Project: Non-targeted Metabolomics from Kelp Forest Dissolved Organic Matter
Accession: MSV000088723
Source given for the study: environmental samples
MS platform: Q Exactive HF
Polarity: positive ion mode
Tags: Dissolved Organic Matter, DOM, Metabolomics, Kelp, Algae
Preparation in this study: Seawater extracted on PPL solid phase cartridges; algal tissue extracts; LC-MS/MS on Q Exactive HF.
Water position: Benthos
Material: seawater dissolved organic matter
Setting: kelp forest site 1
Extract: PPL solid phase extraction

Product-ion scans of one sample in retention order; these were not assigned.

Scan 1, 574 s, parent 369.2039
- 69.070  8
- 74.097  12
- 81.070  11
- 93.070  9
- 107.086  14
- 109.101  9
- 119.085  13
- 121.101  10
- 131.086  9
- 133.102  10
- 135.117  8
- 145.101  12
- 157.101  9
- 159.116  9
- 171.117  8
- 221.134  8
- 267.136  8
- 369.207  100

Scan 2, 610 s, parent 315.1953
- 81.070  18
- 93.070  12
- 95.086  14
- 107.086  18
- 109.102  13
- 119.086  14
- 121.101  15
- 131.086  13
- 133.101  15
- 149.096  12
- 159.117  13
- 171.117  15
- 187.112  17
- 227.143  12
- 241.159  15
- 255.174  20
- 283.169  17
- 315.194  100

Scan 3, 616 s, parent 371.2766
- 67.055  6
- 69.070  7
- 81.070  8
- 83.086  5
- 95.086  10
- 105.070  6
- 107.086  8
- 109.064  6
- 109.101  8
- 119.086  11
- 121.101  6
- 131.085  6
- 133.101  8
- 145.101  6
- 157.101  6
- 159.116  7
- 171.116  6
- 371.275  100

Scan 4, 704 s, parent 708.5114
- 55.028  5
- 57.071  20
- 74.097  20
- 209.919  5
- 283.743  5
- 327.078  22
- 381.177  6
- 383.139  43
- 439.204  74
- 448.030  5
- 495.266  100
- 551.328  56
- 607.390  40
- 663.450  11

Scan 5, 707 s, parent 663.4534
- 57.071  26
- 251.046  4
- 327.078  43
- 383.141  54
- 439.203  61
- 495.266  100
- 551.328  33
- 607.391  10

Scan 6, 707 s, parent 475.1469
- 74.097  12
- 81.034  4
- 278.235  4
- 460.122  12
- 475.146  100

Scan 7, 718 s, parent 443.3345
- 132.143  4
- 185.030  13
- 303.340  5
- 429.742  4
- 433.092  4
- 443.335  100

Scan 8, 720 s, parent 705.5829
- 57.071  8
- 65.956  7
- 74.097  13
- 222.983  12
- 275.196  6
- 373.154  6
- 472.872  6
- 559.671  7
- 705.582  100

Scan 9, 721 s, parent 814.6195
- 57.071  7
- 60.082  5
- 67.055  8
- 72.081  6
- 74.097  10
- 79.054  6
- 81.071  4
- 91.055  8
- 93.071  4
- 95.086  5
- 104.108  12
- 140.819  4
- 147.857  4
- 184.003  4
- 814.619  100

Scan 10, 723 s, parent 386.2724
- 57.070  17
- 74.097  100

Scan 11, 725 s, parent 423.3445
- 72.082  5
- 74.097  11
- 165.198  4
- 272.289  5
- 303.338  9
- 423.345  100

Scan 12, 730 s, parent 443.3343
- 74.097  4
- 126.900  4
- 185.030  11
- 217.793  19
- 303.338  5
- 443.336  100

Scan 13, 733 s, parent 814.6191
- 57.070  8
- 59.074  6
- 60.082  5
- 71.086  7
- 72.081  9
- 74.097  6
- 79.055  6
- 81.070  5
- 91.054  10
- 97.997  5
- 104.107  10
- 303.326  8
- 384.081  5
- 814.620  100

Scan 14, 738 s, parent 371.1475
- 142.939  100
- 184.796  6
- 210.197  7
- 303.332  13

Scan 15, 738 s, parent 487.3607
- 56.964  5
- 74.097  14
- 185.825  5
- 303.323  6
- 344.375  5
- 346.006  5
- 393.186  5
- 487.361  100

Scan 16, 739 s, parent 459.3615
- 74.097  100
- 129.988  6
- 219.043  20
- 303.341  6

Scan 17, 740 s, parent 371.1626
- 92.072  4
- 142.939  35
- 303.331  4
- 316.997  3
- 371.158  100

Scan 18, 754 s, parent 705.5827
- 61.937  3
- 70.993  4
- 74.097  4
- 87.980  4
- 217.752  11
- 279.126  4
- 303.337  6
- 585.395  4
- 705.583  100

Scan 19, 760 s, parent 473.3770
- 57.071  6
- 74.097  100
- 218.064  26
- 303.318  7

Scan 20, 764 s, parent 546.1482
- 74.097  6
- 129.988  6
- 216.796  5
- 216.821  21
- 303.331  6
- 371.163  100
- 371.215  6

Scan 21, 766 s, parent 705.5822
- 66.100  5
- 67.090  4
- 74.097  14
- 303.338  6
- 357.147  7
- 488.952  6
- 515.066  6
- 705.582  100

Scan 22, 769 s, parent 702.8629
- 90.977  65
- 97.719  5
- 158.964  49
- 224.434  7
- 226.952  100
- 243.316  5
- 262.465  6

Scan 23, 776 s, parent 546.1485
- 129.988  6
- 218.795  6
- 218.821  16
- 329.834  4
- 371.163  100
- 413.781  4

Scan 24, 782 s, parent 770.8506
- 85.883  4
- 90.977  65
- 106.846  4
- 158.964  51
- 164.920  5
- 210.184  4
- 226.952  100
- 240.297  4
- 263.929  5
- 308.788  4
- 362.925  6
- 371.162  16

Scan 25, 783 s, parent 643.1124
- 90.977  8
- 217.209  22
- 303.317  5
- 371.163  100
- 412.191  5
- 439.150  10

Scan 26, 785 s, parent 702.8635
- 90.977  78
- 158.964  74
- 226.952  100
- 362.926  5
- 371.162  6

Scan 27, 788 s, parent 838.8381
- 74.097  5
- 90.977  38
- 158.964  54
- 226.952  100
- 362.926  17

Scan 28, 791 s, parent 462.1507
- 74.097  4
- 142.939  39
- 164.921  10
- 216.806  20
- 303.329  7
- 355.152  100

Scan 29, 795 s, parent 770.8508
- 74.097  6
- 90.977  72
- 158.964  69
- 226.952  100
- 362.926  9
- 371.161  10

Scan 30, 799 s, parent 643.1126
- 90.977  11
- 158.965  6
- 371.163  100
- 412.187  4
- 439.149  12
- 575.225  6

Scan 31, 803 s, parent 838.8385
- 90.977  44
- 158.964  47
- 226.952  100
- 294.939  5
- 303.340  6
- 362.927  20

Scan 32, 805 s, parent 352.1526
- 74.097  5
- 90.977  5
- 142.939  94
- 218.167  17
- 303.328  6
- 311.126  100
- 311.166  8
- 352.154  6

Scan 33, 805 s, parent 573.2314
- 111.132  4
- 217.855  6
- 217.881  17
- 270.985  17
- 573.231  100

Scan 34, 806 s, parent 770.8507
- 83.078  4
- 90.977  60
- 109.075  4
- 153.887  5
- 158.964  49
- 226.951  100
- 303.325  10
- 314.887  5
- 362.923  10
- 544.265  6
- 592.547  5

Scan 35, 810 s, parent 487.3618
- 62.982  7
- 74.097  3
- 90.977  4
- 129.987  6
- 142.939  14
- 196.092  3
- 278.278  3
- 303.337  8
- 311.127  9
- 312.129  32
- 408.336  4
- 415.904  3
- 487.361  100

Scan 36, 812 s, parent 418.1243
- 62.982  22
- 129.988  20
- 142.939  60
- 311.126  100
- 352.151  5

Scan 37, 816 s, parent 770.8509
- 74.097  5
- 90.977  59
- 146.057  4
- 158.964  57
- 226.952  100
- 282.965  4
- 294.938  6
- 362.926  9
- 512.965  4

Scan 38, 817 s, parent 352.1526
- 80.948  8
- 142.939  95
- 311.126  100
- 352.151  9

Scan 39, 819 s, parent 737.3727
- 74.097  12
- 81.928  4
- 142.939  3
- 160.114  2
- 272.858  2
- 617.423  23
- 737.372  100

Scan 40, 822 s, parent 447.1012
- 78.081  5
- 90.977  10
- 126.158  5
- 142.938  38
- 216.998  19
- 217.024  10
- 303.307  5
- 303.341  6
- 311.127  100
- 410.772  5
- 421.042  4

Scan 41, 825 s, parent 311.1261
- 142.939  100
- 311.126  45

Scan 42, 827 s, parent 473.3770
- 52.967  11
- 74.097  100
- 303.337  20

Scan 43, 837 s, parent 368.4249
- 60.082  7
- 73.953  5
- 90.977  6
- 96.922  10
- 126.118  5
- 164.921  14
- 216.782  36
- 303.332  13
- 368.425  100

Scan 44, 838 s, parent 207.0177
- 115.964  100
- 116.972  9
- 133.975  34
- 156.991  10
- 184.002  12

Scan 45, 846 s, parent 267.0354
- 73.047  95
- 91.058  100
- 95.086  10
- 227.022  17
- 229.001  42
- 247.013  9
- 252.984  26
- 265.020  17
- 267.036  32

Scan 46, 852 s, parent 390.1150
- 266.999  6
- 269.016  5
- 283.030  100
- 285.046  62
- 301.042  10

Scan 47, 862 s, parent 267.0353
- 73.047  100
- 75.027  4
- 91.058  90
- 114.074  5
- 211.028  6
- 225.042  5
- 227.021  11
- 229.002  37
- 247.012  9
- 248.990  5
- 251.006  7
- 252.983  28
- 265.020  22
- 267.035  24

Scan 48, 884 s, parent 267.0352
- 73.047  100
- 91.058  92
- 211.028  4
- 225.043  5
- 227.022  12
- 229.002  35
- 247.013  5
- 248.991  5
- 251.005  7
- 252.983  25
- 265.020  24
- 267.036  20

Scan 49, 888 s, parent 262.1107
- 59.956  4
- 73.047  54
- 91.058  50
- 220.845  10
- 221.085  13
- 239.095  100

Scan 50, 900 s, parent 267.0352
- 73.047  100
- 91.058  81
- 211.027  5
- 225.042  7
- 227.022  8
- 229.001  33
- 247.013  5
- 248.990  4
- 251.004  7
- 252.983  25
- 265.020  20
- 267.035  18

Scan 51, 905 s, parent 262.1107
- 73.047  49
- 91.058  58
- 221.085  11
- 239.095  100
- 247.203  5

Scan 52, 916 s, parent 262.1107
- 73.047  46
- 91.058  51
- 221.084  10
- 239.095  100

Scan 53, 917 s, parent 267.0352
- 73.047  100
- 91.058  85
- 114.074  4
- 211.027  8
- 225.043  5
- 227.022  12
- 229.001  34
- 247.013  7
- 248.990  5
- 251.004  9
- 252.983  28
- 265.019  22
- 267.035  19

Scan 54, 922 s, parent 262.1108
- 73.047  45
- 91.058  52
- 221.084  8
- 239.095  100

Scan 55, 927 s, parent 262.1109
- 73.047  56
- 91.058  53
- 221.085  14
- 239.095  100

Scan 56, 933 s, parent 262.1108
- 73.047  49
- 91.058  47
- 221.084  10
- 239.095  100

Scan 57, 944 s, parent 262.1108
- 73.047  52
- 91.058  51
- 221.084  9
- 239.095  100

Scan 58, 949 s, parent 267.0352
- 73.047  100
- 91.058  95
- 114.074  4
- 211.027  6
- 225.042  8
- 227.022  12
- 229.001  37
- 247.012  7
- 248.990  5
- 251.004  8
- 252.983  30
- 265.020  23
- 267.035  22

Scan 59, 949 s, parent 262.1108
- 73.047  45
- 91.058  55
- 116.053  5
- 221.084  8
- 223.064  4
- 239.095  100

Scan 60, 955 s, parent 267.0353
- 73.047  100
- 91.058  92
- 114.075  4
- 211.027  5
- 225.043  6
- 227.022  12
- 229.001  37
- 247.012  5
- 248.990  4
- 251.005  8
- 252.983  27
- 265.020  26
- 267.035  21

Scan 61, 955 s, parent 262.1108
- 73.047  47
- 91.058  53
- 221.084  11
- 239.095  100

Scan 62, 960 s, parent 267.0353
- 73.047  100
- 91.058  94
- 211.027  6
- 225.043  6
- 227.022  13
- 229.001  39
- 247.013  6
- 250.968  4
- 251.004  8
- 252.983  26
- 265.020  24
- 267.035  25
